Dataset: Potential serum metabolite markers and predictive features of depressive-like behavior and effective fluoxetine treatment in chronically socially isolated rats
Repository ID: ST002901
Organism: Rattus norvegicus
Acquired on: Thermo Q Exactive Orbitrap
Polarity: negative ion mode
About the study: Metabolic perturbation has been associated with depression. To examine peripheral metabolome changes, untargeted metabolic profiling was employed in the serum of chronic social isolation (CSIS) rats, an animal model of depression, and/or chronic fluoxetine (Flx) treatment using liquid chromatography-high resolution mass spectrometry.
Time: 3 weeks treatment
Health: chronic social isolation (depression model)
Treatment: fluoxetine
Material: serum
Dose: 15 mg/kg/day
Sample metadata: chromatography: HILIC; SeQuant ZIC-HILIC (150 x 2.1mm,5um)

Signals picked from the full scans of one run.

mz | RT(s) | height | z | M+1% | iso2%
214.8806 | 1376 | 5.3e4 | - | - | -
241.9163 | 1376 | 5.2e4 | - | - | -
191.9294 | 1376 | 4.4e4 | - | - | -
141.9136 | 1376 | 3.0e4 | - | - | -
136.9109 | 1376 | 2.9e4 | - | - | -
160.9553 | 1376 | 2.8e4 | - | - | -
143.8662 | 1376 | 2.8e4 | - | - | -
129.9608 | 1376 | 2.2e4 | - | - | -
153.9010 | 1376 | 2.2e4 | - | - | -
103.9212 | 1376 | 2.1e4 | - | - | -
205.9397 | 1376 | 2.1e4 | - | - | -
332.9000 | 1376 | 2.0e4 | - | - | -
334.8634 | 1376 | 1.8e4 | - | - | -
193.8777 | 1376 | 1.7e4 | - | - | -
216.8772 | 1376 | 1.7e4 | - | - | -
98.9078 | 1376 | 1.6e4 | - | - | -
320.8862 | 1376 | 1.5e4 | - | - | -
326.8301 | 1376 | 1.4e4 | - | - | -
308.8632 | 1376 | 1.2e4 | - | - | -
106.9449 | 1376 | 1.1e4 | - | - | -
104.9292 | 1376 | 9.3e3 | - | - | -
332.8840 | 1376 | 7.8e3 | - | - | -
145.8633 | 1376 | 7.0e3 | - | - | -
102.9498 | 1379 | 2.8e5 | 1 | 3 | -
187.8617 | 1379 | 2.4e5 | - | - | -
189.8588 | 1379 | 1.5e5 | 1 | 4 | -
188.9339 | 1379 | 1.4e5 | 1 | 4 | 14
170.8717 | 1379 | 1.3e5 | - | - | -
336.8587 | 1379 | 1.2e5 | 1 | 9 | -
197.8904 | 1379 | 1.0e5 | - | - | -
180.9183 | 1379 | 9.1e4 | - | - | -
172.8686 | 1379 | 8.9e4 | - | - | -
123.9476 | 1379 | 5.8e4 | - | - | -
258.9156 | 1379 | 5.8e4 | - | - | -
141.8691 | 1379 | 4.5e4 | - | - | -
207.9191 | 1379 | 3.2e4 | - | - | -
234.9549 | 1379 | 3.1e4 | - | - | -
199.8875 | 1379 | 3.0e4 | - | - | -
240.9111 | 1379 | 2.4e4 | - | - | -
182.8973 | 1379 | 2.1e4 | - | - | -
326.9031 | 1379 | 1.9e4 | - | - | -
243.9130 | 1379 | 1.9e4 | - | - | -
100.9545 | 1379 | 1.8e4 | - | - | -
130.8763 | 1379 | 1.7e4 | - | - | -
340.8353 | 1379 | 1.6e4 | - | - | -
324.8505 | 1379 | 1.6e4 | - | - | -
174.8658 | 1379 | 1.3e4 | - | - | -
480.8094 | 1379 | 1.3e4 | - | - | -
408.8225 | 1379 | 1.2e4 | - | - | -
251.9449 | 1379 | 1.1e4 | - | - | -
179.9248 | 1379 | 1.0e4 | - | - | -
378.9052 | 1379 | 9.8e3 | - | - | -
268.9349 | 1379 | 8.6e3 | - | - | -
326.8475 | 1379 | 7.3e3 | - | - | -
91.0293 | 1382 | 2.3e5 | - | - | -
386.8411 | 1382 | 2.8e4 | - | - | -
122.8955 | 1382 | 2.7e4 | - | - | -
147.9402 | 1382 | 2.1e4 | - | - | -
135.0771 | 1382 | 1.8e4 | - | - | -
402.8667 | 1382 | 1.6e4 | - | - | -
300.9626 | 1382 | 1.5e4 | - | - | -
210.8678 | 1382 | 1.5e4 | - | - | -
77.0157 | 1382 | 1.4e4 | - | - | -
400.8877 | 1382 | 1.3e4 | - | - | -
404.8460 | 1382 | 1.3e4 | - | - | -
224.9263 | 1382 | 1.3e4 | - | - | -
123.9032 | 1382 | 1.2e4 | - | - | -
87.9260 | 1382 | 1.1e4 | - | - | -
116.9658 | 1382 | 1.0e4 | - | - | -
138.9080 | 1382 | 9.8e3 | - | - | -
142.9651 | 1382 | 9.7e3 | - | - | -
237.9036 | 1382 | 9.5e3 | - | - | -
239.9007 | 1382 | 9.1e3 | - | - | -
376.8121 | 1382 | 8.9e3 | - | - | -
482.7893 | 1382 | 8.0e3 | - | - | -
71.0139 | 1386 | 8.2e4 | - | - | -
256.9367 | 1386 | 2.1e4 | - | - | -
125.8744 | 1386 | 1.9e4 | - | - | -
176.9259 | 1386 | 1.6e4 | - | - | -
470.8540 | 1386 | 1.4e4 | - | - | -
143.9106 | 1386 | 1.1e4 | - | - | -
430.8671 | 1386 | 1.0e4 | - | - | -
252.8087 | 1386 | 8.7e3 | - | - | -
126.9373 | 1389 | 3.7e5 | - | - | -
75.0089 | 1389 | 3.4e5 | - | - | -
178.9212 | 1389 | 3.1e5 | - | - | -
131.0726 | 1389 | 1.3e5 | - | - | -
214.8977 | 1389 | 1.1e5 | - | - | -
216.8944 | 1389 | 6.8e4 | - | - | -
232.9756 | 1389 | 3.4e4 | - | - | -
191.8559 | 1389 | 2.2e4 | - | - | -
185.8664 | 1389 | 2.0e4 | - | - | -
161.0273 | 1389 | 1.0e4 | - | - | -
169.0879 | 1389 | 9.8e3 | - | - | -
212.9023 | 1389 | 9.0e3 | - | - | -
181.9313 | 1389 | 7.3e3 | - | - | -
160.0414 | 1389 | 7.3e3 | - | - | -
169.0516 | 1389 | 7.0e3 | - | - | -
235.9264 | 1392 | 6.3e4 | - | - | -
207.9317 | 1392 | 1.1e4 | - | - | -
233.9306 | 1392 | 1.0e4 | - | - | -
394.8902 | 1392 | 9.3e3 | - | - | -
265.1481 | 1392 | 8.1e3 | - | - | -
87.0207 | 1392 | 8.0e3 | - | - | -
164.9282 | 1396 | 8.3e3 | - | - | -
118.9054 | 1399 | 2.2e5 | - | - | -
116.9085 | 1399 | 2.2e5 | - | - | -
89.0118 | 1399 | 1.1e4 | - | - | -
94.0395 | 1399 | 7.4e3 | - | - | -
75.0089 | 1402 | 3.4e5 | - | - | -
134.8662 | 1402 | 2.9e5 | - | - | -
73.9707 | 1402 | 8.5e4 | - | - | -
183.8490 | 1402 | 6.8e4 | - | - | -
158.8477 | 1402 | 4.5e4 | - | - | -
185.8461 | 1402 | 3.8e4 | - | - | -
188.0572 | 1402 | 1.7e4 | - | - | -
188.8623 | 1402 | 9.9e3 | - | - | -
332.9787 | 1402 | 9.9e3 | - | - | -
121.9145 | 1402 | 9.0e3 | - | - | -
187.8432 | 1402 | 8.5e3 | - | - | -
245.8745 | 1402 | 7.7e3 | - | - | -
164.8370 | 1406 | 1.8e5 | - | - | -
130.9848 | 1406 | 1.0e4 | - | - | -
89.0225 | 1409 | 2.9e5 | - | - | -
89.0340 | 1409 | 4.5e4 | - | - | -
72.9932 | 1409 | 2.8e4 | - | - | -
68.9957 | 1409 | 1.1e4 | - | - | -
238.9499 | 1409 | 9.4e3 | - | - | -
170.9452 | 1409 | 7.8e3 | - | - | -
263.0086 | 1409 | 6.9e3 | - | - | -
120.9025 | 1416 | 7.7e4 | - | - | -
166.8341 | 1416 | 2.1e4 | - | - | -
352.8535 | 1416 | 1.3e4 | - | - | -
201.0387 | 1419 | 8.3e4 | 1 | 7 | -
89.0474 | 1419 | 6.8e4 | - | - | -
87.0081 | 1419 | 2.3e4 | - | - | -
89.0429 | 1419 | 1.5e4 | - | - | -
206.9732 | 1426 | 1.8e4 | - | - | -
89.0481 | 1429 | 5.5e4 | - | - | -
77.0157 | 1429 | 1.3e4 | - | - | -
101.0255 | 1432 | 1.9e5 | - | - | -
86.0002 | 1432 | 1.2e5 | - | - | -
71.0139 | 1432 | 7.8e4 | - | - | -
129.0206 | 1432 | 2.3e4 | - | - | -
112.9910 | 1432 | 1.1e4 | - | - | -
88.9890 | 1432 | 8.9e3 | - | - | -
132.8691 | 1436 | 4.3e5 | - | - | -
129.0571 | 1436 | 4.2e5 | - | - | -
126.9372 | 1436 | 4.2e5 | - | - | -
118.9054 | 1436 | 2.4e5 | - | - | -
116.9085 | 1436 | 2.3e5 | - | - | -
73.9708 | 1436 | 8.7e4 | - | - | -
89.0474 | 1436 | 6.8e4 | - | - | -
140.9873 | 1436 | 3.7e4 | - | - | -
304.0253 | 1436 | 8.1e3 | - | - | -
199.0272 | 1436 | 8.0e3 | - | - | -
185.0130 | 1436 | 7.8e3 | - | - | -
245.8976 | 1439 | 1.5e4 | - | - | -
247.8945 | 1439 | 1.3e4 | - | - | -
180.8629 | 1442 | 6.8e4 | 1 | 9 | -
89.0031 | 1442 | 5.2e4 | - | - | -
203.8687 | 1442 | 1.1e4 | - | - | -
178.8240 | 1442 | 7.8e3 | - | - | -
174.8296 | 1446 | 1.7e5 | - | - | -
224.8887 | 1446 | 1.4e5 | - | - | -
188.9123 | 1446 | 1.2e5 | 1 | 8 | 43
195.8559 | 1446 | 7.4e4 | - | - | -
192.9079 | 1446 | 1.5e4 | - | - | -
220.8760 | 1446 | 1.3e4 | - | - | -
201.8721 | 1446 | 1.1e4 | - | - | -
276.9463 | 1446 | 9.0e3 | - | - | -
198.8539 | 1446 | 7.0e3 | - | - | -
126.9372 | 1449 | 3.7e5 | - | - | -
118.9054 | 1449 | 2.3e5 | - | - | -
186.9153 | 1449 | 1.4e5 | - | - | -
222.8917 | 1449 | 1.1e5 | - | - | -
136.8733 | 1449 | 9.2e4 | 1 | 6 | 27
154.9340 | 1449 | 8.1e4 | - | - | -
134.8765 | 1449 | 6.9e4 | - | - | -
200.9203 | 1449 | 6.8e4 | 1 | 17 | 70
226.8864 | 1449 | 6.7e4 | 1 | 8 | 47
193.8401 | 1449 | 6.6e4 | 1 | 8 | 38
156.9307 | 1449 | 5.0e4 | 1 | 20 | 67
171.8352 | 1449 | 4.9e4 | - | - | -
89.0464 | 1449 | 3.4e4 | - | - | -
110.9443 | 1449 | 3.4e4 | - | - | -
112.9413 | 1449 | 1.9e4 | - | - | -
222.8732 | 1449 | 1.9e4 | - | - | -
140.8693 | 1449 | 1.6e4 | - | - | -
152.9546 | 1449 | 1.4e4 | - | - | -
197.8359 | 1449 | 1.4e4 | - | - | -
188.8947 | 1449 | 1.3e4 | - | - | -
114.9400 | 1449 | 1.2e4 | - | - | -
144.9051 | 1449 | 8.3e3 | - | - | -
152.0364 | 1449 | 7.7e3 | - | - | -
260.8024 | 1449 | 7.2e3 | - | - | -
75.0090 | 1452 | 3.3e5 | - | - | -
198.9233 | 1452 | 1.1e5 | - | - | -
191.8434 | 1452 | 5.3e4 | - | - | -
182.8602 | 1452 | 3.1e4 | - | - | -
